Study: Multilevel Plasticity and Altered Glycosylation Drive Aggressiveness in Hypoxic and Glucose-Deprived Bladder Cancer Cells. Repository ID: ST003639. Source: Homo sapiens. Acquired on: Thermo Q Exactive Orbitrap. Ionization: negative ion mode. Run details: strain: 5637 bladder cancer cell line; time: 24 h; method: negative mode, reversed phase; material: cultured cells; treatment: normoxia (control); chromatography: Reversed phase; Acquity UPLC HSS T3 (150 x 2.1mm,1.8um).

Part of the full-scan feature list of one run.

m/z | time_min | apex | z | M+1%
148.9059 | 12.60 | 4.8e5 | - | -
127.9263 | 12.60 | 1.1e5 | - | -
114.9253 | 12.60 | 8.0e4 | - | -
172.0024 | 12.60 | 7.5e4 | - | -
156.9911 | 12.60 | 6.3e4 | - | -
382.2363 | 12.65 | 1.7e5 | - | -
150.0302 | 12.65 | 5.4e4 | - | -
156.9909 | 12.67 | 6.6e4 | - | -
142.0155 | 12.67 | 6.0e4 | - | -
143.8960 | 12.69 | 1.5e5 | - | -
224.8769 | 12.69 | 6.6e4 | - | -
138.8595 | 12.69 | 4.4e4 | - | -
113.9247 | 12.71 | 1.1e5 | - | -
135.0444 | 12.71 | 5.6e4 | - | -
144.9851 | 12.71 | 4.9e4 | - | -
446.2596 | 12.73 | 2.3e5 | 1 | 28
597.3066 | 12.73 | 1.4e5 | - | -
179.8649 | 12.73 | 1.1e5 | - | -
175.8652 | 12.73 | 6.6e4 | - | -
823.5768 | 12.73 | 5.8e4 | - | -
116.0246 | 12.73 | 5.7e4 | - | -
247.8827 | 12.73 | 5.6e4 | - | -
145.0864 | 12.73 | 4.7e4 | - | -
230.9866 | 12.73 | 4.4e4 | - | -
491.3430 | 12.75 | 1.0e5 | - | -
520.7140 | 12.75 | 9.3e4 | - | -
347.2272 | 12.75 | 8.8e4 | - | -
280.8169 | 12.75 | 5.6e4 | - | -
215.0095 | 12.75 | 5.3e4 | - | -
177.8770 | 12.75 | 5.3e4 | - | -
175.8812 | 12.75 | 5.2e4 | - | -
180.0333 | 12.80 | 4.1e5 | - | -
425.2593 | 12.80 | 3.9e5 | 1 | 22
507.7059 | 12.80 | 3.2e5 | - | -
335.2967 | 12.80 | 2.5e5 | - | -
109.9411 | 12.80 | 2.1e5 | - | -
514.7122 | 12.80 | 1.5e5 | - | -
171.9000 | 12.80 | 1.5e5 | - | -
257.8383 | 12.80 | 1.2e5 | - | -
127.9251 | 12.80 | 1.1e5 | - | -
476.6965 | 12.80 | 1.0e5 | - | -
523.6921 | 12.80 | 1.0e5 | - | -
143.9063 | 12.80 | 9.4e4 | - | -
222.0061 | 12.80 | 9.1e4 | - | -
505.7334 | 12.80 | 8.7e4 | - | -
390.7117 | 12.80 | 8.4e4 | - | -
136.9415 | 12.80 | 7.3e4 | - | -
882.5262 | 12.80 | 7.2e4 | - | -
260.8304 | 12.80 | 6.5e4 | - | -
110.9748 | 12.80 | 5.5e4 | - | -
201.8766 | 12.82 | 6.3e5 | - | -
278.8209 | 12.82 | 2.5e5 | - | -
137.9319 | 12.82 | 1.2e5 | - | -
322.7791 | 12.82 | 7.8e4 | - | -
326.7672 | 12.82 | 7.5e4 | - | -
217.8494 | 12.82 | 6.2e4 | - | -
172.1422 | 12.82 | 5.0e4 | - | -
901.5351 | 12.84 | 2.5e5 | 1 | 51
79.9591 | 12.84 | 9.8e4 | - | -
850.5630 | 12.84 | 8.0e4 | - | -
233.8492 | 12.84 | 7.8e4 | - | -
376.7334 | 12.84 | 7.7e4 | - | -
180.9890 | 12.84 | 5.0e4 | - | -
133.9440 | 12.86 | 2.6e5 | - | -
176.8727 | 12.86 | 2.4e5 | - | -
320.7833 | 12.86 | 2.2e5 | - | -
290.8071 | 12.86 | 1.8e5 | - | -
141.9370 | 12.86 | 1.1e5 | - | -
111.9365 | 12.86 | 7.9e4 | - | -
383.3178 | 12.86 | 7.8e4 | - | -
143.9113 | 12.89 | 3.2e5 | - | -
208.8536 | 12.89 | 2.8e5 | - | -
97.9115 | 12.89 | 2.1e5 | - | -
492.7198 | 12.89 | 1.9e5 | - | -
224.8868 | 12.89 | 1.4e5 | - | -
352.7556 | 12.89 | 1.3e5 | - | -
203.8725 | 12.89 | 1.3e5 | - | -
155.0013 | 12.89 | 1.2e5 | - | -
138.9401 | 12.89 | 1.2e5 | - | -
460.7651 | 12.89 | 1.2e5 | - | -
112.9911 | 12.89 | 9.1e4 | - | -
118.0217 | 12.89 | 8.3e4 | - | -
80.9556 | 12.89 | 7.7e4 | - | -
141.9326 | 12.89 | 7.7e4 | - | -
478.7122 | 12.89 | 7.4e4 | - | -
515.2142 | 12.89 | 7.0e4 | - | -
136.9907 | 12.89 | 6.7e4 | - | -
528.2215 | 12.89 | 6.7e4 | - | -
183.0034 | 12.89 | 6.6e4 | - | -
210.8494 | 12.89 | 6.2e4 | - | -
848.5878 | 12.89 | 6.1e4 | - | -
238.8344 | 12.89 | 5.7e4 | - | -
199.9152 | 12.89 | 5.5e4 | - | -
182.9801 | 12.89 | 5.1e4 | - | -
310.7933 | 12.91 | 3.0e5 | 2 | 22
143.8917 | 12.91 | 2.9e5 | - | -
344.7611 | 12.91 | 2.0e5 | - | -
240.8258 | 12.91 | 1.7e5 | - | -
207.8456 | 12.91 | 1.3e5 | - | -
116.9333 | 12.91 | 1.2e5 | - | -
215.9102 | 12.91 | 1.1e5 | - | -
118.0077 | 12.91 | 9.3e4 | - | -
876.5790 | 12.91 | 6.9e4 | - | -
89.9467 | 12.91 | 5.9e4 | - | -
136.8980 | 12.91 | 4.6e4 | - | -
374.7376 | 12.93 | 2.4e5 | - | -
145.9998 | 12.93 | 1.9e5 | - | -
128.9961 | 12.93 | 1.9e5 | - | -
79.9522 | 12.93 | 1.7e5 | - | -
224.8486 | 12.93 | 1.5e5 | - | -
135.9520 | 12.93 | 1.2e5 | - | -
144.9811 | 12.93 | 1.0e5 | - | -
135.9351 | 12.93 | 1.0e5 | - | -
224.8830 | 12.93 | 1.0e5 | - | -
112.9782 | 12.93 | 9.7e4 | - | -
175.8599 | 12.93 | 9.2e4 | - | -
143.8547 | 12.93 | 8.1e4 | - | -
145.9080 | 12.93 | 6.7e4 | - | -
227.8616 | 12.93 | 5.5e4 | - | -
354.7511 | 12.93 | 5.1e4 | - | -
280.5975 | 12.95 | 5.1e5 | 2 | 26
139.9374 | 12.95 | 3.8e5 | - | -
127.9146 | 12.95 | 3.3e5 | - | -
143.8898 | 12.95 | 2.4e5 | - | -
143.9092 | 12.95 | 2.3e5 | - | -
469.2855 | 12.95 | 1.5e5 | - | -
264.6115 | 12.95 | 1.4e5 | - | -
358.7395 | 12.95 | 1.1e5 | - | -
312.7892 | 12.95 | 9.5e4 | - | -
489.2790 | 12.95 | 7.1e4 | - | -
408.7054 | 12.95 | 6.5e4 | - | -
342.7653 | 12.97 | 6.3e5 | - | -
112.9541 | 12.97 | 3.8e5 | - | -
151.9475 | 12.97 | 2.0e5 | - | -
143.8949 | 12.97 | 1.8e5 | - | -
224.0216 | 12.97 | 1.7e5 | - | -
224.8571 | 12.97 | 1.6e5 | - | -
228.8579 | 12.97 | 1.4e5 | - | -
541.7324 | 12.97 | 9.8e4 | - | -
307.9948 | 12.97 | 8.6e4 | - | -
505.7323 | 12.97 | 7.2e4 | - | -
151.0142 | 12.97 | 6.6e4 | - | -
377.2380 | 12.97 | 6.5e4 | - | -
177.0163 | 12.97 | 6.2e4 | - | -
406.7097 | 13.00 | 1.5e5 | - | -
225.8657 | 13.02 | 4.0e5 | - | -
146.9045 | 13.02 | 2.7e5 | - | -
167.9426 | 13.02 | 1.8e5 | - | -
146.0574 | 13.02 | 4.2e4 | - | -
144.9003 | 13.04 | 4.9e5 | - | -
81.9520 | 13.04 | 4.4e5 | - | -
246.8487 | 13.04 | 4.1e5 | - | -
111.9463 | 13.04 | 4.0e5 | - | -
504.7280 | 13.04 | 2.9e5 | - | -
80.9641 | 13.04 | 2.1e5 | - | -
147.8924 | 13.04 | 1.4e5 | - | -
881.5224 | 13.04 | 1.2e5 | - | -
866.5090 | 13.04 | 1.1e5 | - | -
535.3060 | 13.04 | 1.0e5 | - | -
146.0162 | 13.04 | 7.3e4 | - | -
156.0184 | 13.04 | 7.2e4 | - | -
81.9605 | 13.04 | 7.2e4 | - | -
216.8539 | 13.04 | 6.6e4 | - | -
154.9649 | 13.04 | 4.9e4 | - | -
248.8444 | 13.06 | 7.6e4 | - | -
513.3116 | 13.06 | 6.8e4 | - | -
182.9968 | 13.06 | 4.3e4 | - | -
865.5055 | 13.10 | 1.9e5 | - | -
505.2297 | 13.10 | 1.3e5 | - | -
224.8780 | 13.10 | 6.0e4 | - | -
196.8530 | 13.10 | 4.0e4 | - | -
137.9859 | 13.13 | 5.2e5 | - | -
492.2216 | 13.13 | 4.3e5 | - | -
230.8746 | 13.13 | 1.4e5 | - | -
475.7339 | 13.13 | 1.0e5 | - | -
527.7201 | 13.13 | 9.8e4 | - | -
379.6789 | 13.13 | 7.8e4 | - | -
156.9911 | 13.13 | 6.1e4 | - | -
172.9578 | 13.13 | 4.5e4 | - | -
570.4678 | 13.15 | 2.0e5 | 1 | 49
186.9143 | 13.15 | 5.0e4 | - | -
145.0500 | 13.15 | 4.1e4 | - | -
188.9353 | 13.15 | 4.1e4 | - | -
148.9059 | 13.17 | 5.1e5 | - | -
580.4967 | 13.17 | 1.4e5 | 1 | 43
135.0440 | 13.19 | 5.2e4 | - | -
200.9548 | 13.19 | 4.7e4 | - | -
619.2911 | 13.19 | 4.5e4 | - | -
95.9424 | 13.21 | 1.1e5 | - | -
128.9313 | 13.21 | 8.3e4 | - | -
143.9104 | 13.21 | 5.9e4 | - | -
116.0246 | 13.21 | 4.9e4 | - | -
199.1702 | 13.24 | 4.6e4 | - | -
143.8907 | 13.24 | 4.3e4 | - | -
194.8898 | 13.26 | 2.1e5 | - | -
365.2380 | 13.26 | 8.1e4 | - | -
476.2355 | 13.26 | 6.3e4 | - | -
183.0421 | 13.26 | 6.0e4 | - | -
214.8762 | 13.26 | 5.3e4 | - | -
366.9857 | 13.26 | 4.6e4 | - | -
